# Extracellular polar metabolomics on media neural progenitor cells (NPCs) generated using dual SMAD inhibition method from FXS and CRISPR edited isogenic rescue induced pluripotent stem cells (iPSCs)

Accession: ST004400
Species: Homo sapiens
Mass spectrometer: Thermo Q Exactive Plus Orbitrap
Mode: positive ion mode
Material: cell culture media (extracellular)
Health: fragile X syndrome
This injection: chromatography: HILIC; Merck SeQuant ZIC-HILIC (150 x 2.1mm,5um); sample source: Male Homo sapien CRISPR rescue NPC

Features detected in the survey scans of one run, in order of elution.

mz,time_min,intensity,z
236.091,3.73,1.1e5,-
287.123,3.73,1.0e5,-
97.029,3.73,6.6e4,-
171.078,3.75,4.5e5,-
146.027,3.75,4.1e5,-
125.082,3.75,1.7e5,-
219.134,3.75,1.2e5,-
120.056,3.75,1.2e5,-
297.154,3.75,7.5e4,-
268.084,3.78,1.8e5,-
239.102,3.78,1.6e5,-
204.123,3.78,1.4e5,-
106.065,3.78,1.3e5,-
259.128,3.78,1.3e5,-
142.105,3.78,1.1e5,-
114.128,3.78,8.7e4,-
236.035,3.80,1.7e5,-
195.076,3.80,1.2e5,-
368.424,3.80,1.1e5,-
170.153,3.80,1.0e5,-
207.076,3.80,8.6e4,-
230.140,3.82,2.4e5,-
365.206,3.82,8.1e4,-
113.071,3.85,4.7e5,-
192.102,3.85,1.2e5,-
481.204,3.85,1.1e5,-
176.082,3.85,9.9e4,-
196.108,3.85,9.7e4,-
177.138,3.85,9.6e4,-
238.107,3.85,9.2e4,-
190.086,3.85,8.6e4,-
119.084,3.85,8.0e4,-
252.144,3.85,7.1e4,-
377.145,3.87,1.8e5,-
194.129,3.87,1.3e5,-
228.134,3.87,1.2e5,-
199.053,3.87,9.2e4,-
253.118,3.87,8.9e4,-
161.096,3.87,8.1e4,-
128.953,3.90,2.0e5,-
136.056,3.92,1.5e5,-
219.079,3.92,1.2e5,-
178.097,3.92,1.1e5,-
230.247,3.94,3.5e5,-
140.082,3.94,2.5e5,-
268.123,3.94,1.6e5,-
232.154,3.97,3.2e5,-
168.149,3.97,8.2e4,-
180.088,3.99,9.1e4,-
136.067,4.01,1.8e5,-
131.081,4.01,1.0e5,-
240.152,4.01,8.5e4,-
193.133,4.04,1.5e5,-
149.082,4.04,1.2e5,-
163.123,4.04,1.0e5,-
111.064,4.04,1.0e5,-
189.102,4.04,9.7e4,-
247.057,4.04,9.7e4,-
91.055,4.06,3.5e5,-
209.102,4.06,1.1e5,-
236.103,4.06,9.1e4,-
255.133,4.06,8.9e4,-
116.143,4.06,8.0e4,-
101.071,4.09,2.0e5,-
234.133,4.09,1.6e5,-
136.056,4.09,1.6e5,-
228.232,4.09,1.5e5,-
175.097,4.09,1.0e5,-
175.107,4.09,9.8e4,-
368.424,4.09,9.4e4,-
114.128,4.09,8.7e4,-
405.199,4.09,8.4e4,-
256.175,4.09,7.4e4,-
122.071,4.11,2.0e5,-
118.123,4.11,1.1e5,-
206.092,4.11,7.0e4,-
127.058,4.13,3.6e5,-
137.071,4.13,3.3e5,-
182.048,4.13,1.3e5,-
156.102,4.13,1.2e5,-
120.102,4.13,1.1e5,-
164.082,4.13,1.1e5,-
147.055,4.13,1.0e5,-
240.142,4.13,9.9e4,-
115.050,4.13,7.5e4,-
194.092,4.16,1.8e5,-
154.053,4.16,1.2e5,-
170.065,4.16,1.1e5,-
182.117,4.16,8.1e4,-
106.053,4.18,8.5e4,-
225.087,4.20,7.8e4,-
210.196,4.20,6.8e4,-
140.070,4.23,3.3e5,-
85.076,4.23,2.8e5,-
168.113,4.23,2.1e5,-
84.045,4.23,2.0e5,-
278.247,4.23,7.6e4,-
221.186,4.23,7.5e4,-
152.107,4.23,7.1e4,-
126.103,4.25,5.1e5,-
137.071,4.25,3.2e5,-
267.173,4.25,2.1e5,-
343.189,4.25,2.1e5,-
268.084,4.25,1.5e5,-
118.090,4.25,1.4e5,-
154.050,4.25,1.2e5,-
282.119,4.25,1.1e5,-
91.055,4.28,3.5e5,-
97.040,4.28,9.8e4,-
182.165,4.28,6.9e4,-
260.071,4.30,1.8e5,-
326.210,4.30,1.5e5,-
227.139,4.30,1.2e5,-
129.139,4.30,7.0e4,-
187.144,4.32,5.0e5,-
134.027,4.32,2.6e5,-
180.102,4.32,2.3e5,-
277.199,4.32,1.9e5,-
249.123,4.32,1.0e5,-
161.096,4.32,8.3e4,-
141.066,4.35,3.0e5,-
88.022,4.35,2.6e5,-
158.096,4.35,1.8e5,-
189.113,4.35,1.0e5,-
140.037,4.35,8.9e4,-
287.123,4.35,7.9e4,-
177.113,4.35,6.8e4,-
167.101,4.35,6.8e4,-
112.051,4.37,3.8e5,-
112.039,4.37,2.1e5,-
268.127,4.37,1.1e5,-
327.201,4.37,1.1e5,-
238.118,4.37,1.0e5,-
228.086,4.37,8.0e4,-
213.159,4.37,7.4e4,-
178.072,4.39,2.3e5,-
204.113,4.39,1.2e5,-
135.055,4.39,1.0e5,-
137.071,4.42,3.2e5,-
184.108,4.42,1.4e5,-
400.243,4.42,7.6e4,-
134.118,4.44,1.3e5,-
90.055,4.47,2.8e5,-
217.118,4.47,2.3e5,-
164.092,4.47,2.3e5,-
163.123,4.47,1.1e5,-
206.117,4.47,1.0e5,-
210.076,4.47,9.8e4,-
258.073,4.47,8.5e4,-
160.097,4.49,2.4e5,-
108.081,4.49,1.3e5,-
253.118,4.49,1.1e5,-
673.339,4.49,1.0e5,-
284.196,4.49,1.0e5,-
200.237,4.49,9.8e4,-
190.050,4.49,9.2e4,-
245.095,4.51,5.0e5,1
165.113,4.51,2.3e5,-
190.126,4.51,1.8e5,-
265.111,4.51,8.1e4,-
221.115,4.51,7.4e4,-
184.097,4.54,4.2e5,-
143.154,4.54,3.2e5,-
328.138,4.54,3.0e5,-
373.246,4.54,1.6e5,-
220.133,4.54,1.4e5,-
227.085,4.54,1.3e5,-
268.080,4.54,1.1e5,-
120.056,4.54,1.0e5,-
82.066,4.54,9.4e4,-
152.107,4.54,7.8e4,-
255.133,4.54,6.8e4,-
310.248,4.56,4.7e5,-
94.065,4.56,3.2e5,-
152.057,4.56,2.3e5,-
194.067,4.56,2.0e5,-
310.128,4.56,1.6e5,-
268.123,4.56,1.4e5,-
198.112,4.56,1.1e5,-
282.119,4.56,1.1e5,-
154.053,4.56,1.0e5,-
128.090,4.56,9.6e4,-
161.096,4.56,8.6e4,-
206.129,4.56,7.6e4,-
150.091,4.58,1.2e5,-
111.064,4.58,1.1e5,-
146.117,4.61,3.9e5,-
136.056,4.61,1.8e5,-
118.082,4.61,1.5e5,-
182.092,4.61,1.1e5,-
158.040,4.61,1.0e5,-
187.086,4.61,9.0e4,-
140.070,4.63,3.3e5,-
110.071,4.63,2.7e5,-
175.144,4.63,2.5e5,-
237.090,4.63,1.9e5,-
116.107,4.63,1.7e5,-
118.083,4.63,1.6e5,-
126.077,4.63,9.5e4,-
112.095,4.63,7.6e4,-
